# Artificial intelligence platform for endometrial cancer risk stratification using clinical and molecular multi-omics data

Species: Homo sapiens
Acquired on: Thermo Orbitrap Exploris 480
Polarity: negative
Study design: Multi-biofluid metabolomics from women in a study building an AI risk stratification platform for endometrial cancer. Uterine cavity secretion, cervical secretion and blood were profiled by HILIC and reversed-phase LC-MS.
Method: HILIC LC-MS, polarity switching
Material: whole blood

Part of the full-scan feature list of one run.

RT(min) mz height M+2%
0.37 337.039 2.1e7 -
0.37 349.002 2.1e7 -
0.37 109.029 1.8e7 -
0.37 421.060 1.5e7 -
0.37 468.970 1.5e7 -
0.37 412.966 1.4e7 -
0.37 194.036 1.2e7 -
0.37 518.967 1.1e7 -
0.37 123.045 9.4e6 -
0.38 187.007 8.7e9 4
0.38 201.023 9.3e8 4
0.38 107.050 2.6e8 -
0.38 368.977 1.4e8 -
0.38 79.957 1.4e8 -
0.38 121.066 2.4e7 -
0.38 119.050 2.2e7 -
0.38 230.013 1.7e7 -
0.38 418.973 1.6e7 -
0.39 172.991 4.6e9 4
0.39 93.035 2.3e8 -
0.39 293.179 5.1e7 -
0.39 309.174 2.9e7 -
0.39 173.991 2.8e7 -
0.39 337.205 1.2e7 -
0.39 382.988 1.2e7 -
0.39 333.007 1.0e7 -
0.41 266.018 1.2e9 -
0.41 453.086 2.4e8 3
0.41 265.148 2.2e8 5
0.41 353.034 1.2e8 -
0.41 245.049 8.9e7 -
0.41 267.015 8.8e7 -
0.41 473.283 4.2e7 -
0.41 273.077 2.9e7 -
0.41 465.304 2.6e7 -
0.41 153.019 2.1e7 -
0.41 321.044 1.6e7 -
0.41 452.078 1.5e7 -
0.41 555.024 1.4e7 -
0.41 227.997 1.2e7 -
0.42 339.200 1.3e8 -
0.42 126.905 8.4e7 -
0.42 479.284 3.5e7 -
0.42 353.200 2.2e7 -
0.42 351.163 2.0e7 -
0.42 491.284 1.7e7 -
0.42 481.299 1.3e7 -
0.42 397.170 1.1e7 -
0.42 233.012 1.1e7 -
0.43 367.158 7.0e9 3
0.43 212.002 4.2e9 4
0.43 311.169 2.1e8 -
0.43 325.184 2.0e8 -
0.43 395.190 1.5e8 -
0.43 202.079 1.3e8 -
0.43 427.216 1.0e8 -
0.43 226.018 4.8e7 -
0.43 80.965 3.8e7 -
0.43 280.124 2.9e7 -
0.43 446.994 1.9e7 -
0.43 132.045 1.9e7 -
0.43 735.324 1.3e7 -
0.43 161.987 1.2e7 -
0.43 96.960 1.2e7 -
0.43 602.150 1.1e7 -
0.43 462.968 1.0e7 -
0.44 369.174 2.8e9 4
0.44 297.153 8.0e7 -
0.44 365.143 1.1e7 -
0.44 157.087 1.0e7 -
0.45 737.339 1.8e7 -
0.45 604.165 1.5e7 -
0.45 739.354 1.1e7 -
0.46 112.986 2.1e9 -
0.46 397.205 2.6e8 2
0.46 69.999 1.1e7 -
0.47 156.067 1.5e7 -
0.48 129.056 6.9e8 1
0.48 399.221 1.8e8 3
0.48 245.067 6.6e7 -
0.48 242.013 1.3e7 -
0.48 443.211 1.1e7 -
0.48 491.141 1.0e7 -
0.49 411.184 3.1e7 -
0.50 238.077 1.1e9 -
0.50 115.040 4.7e8 1
0.50 477.162 1.2e8 -
0.50 239.075 8.1e7 -
0.50 371.191 5.8e7 -
0.50 379.195 5.8e7 -
0.50 291.200 2.6e7 -
0.50 142.051 1.2e7 -
0.50 274.192 1.0e7 -
0.52 383.153 4.9e8 3
0.52 239.085 4.2e8 -
0.52 277.184 2.6e7 -
0.52 205.160 1.8e7 -
0.52 91.030 1.3e7 -
0.53 385.169 7.9e7 -
0.53 231.051 3.9e7 -
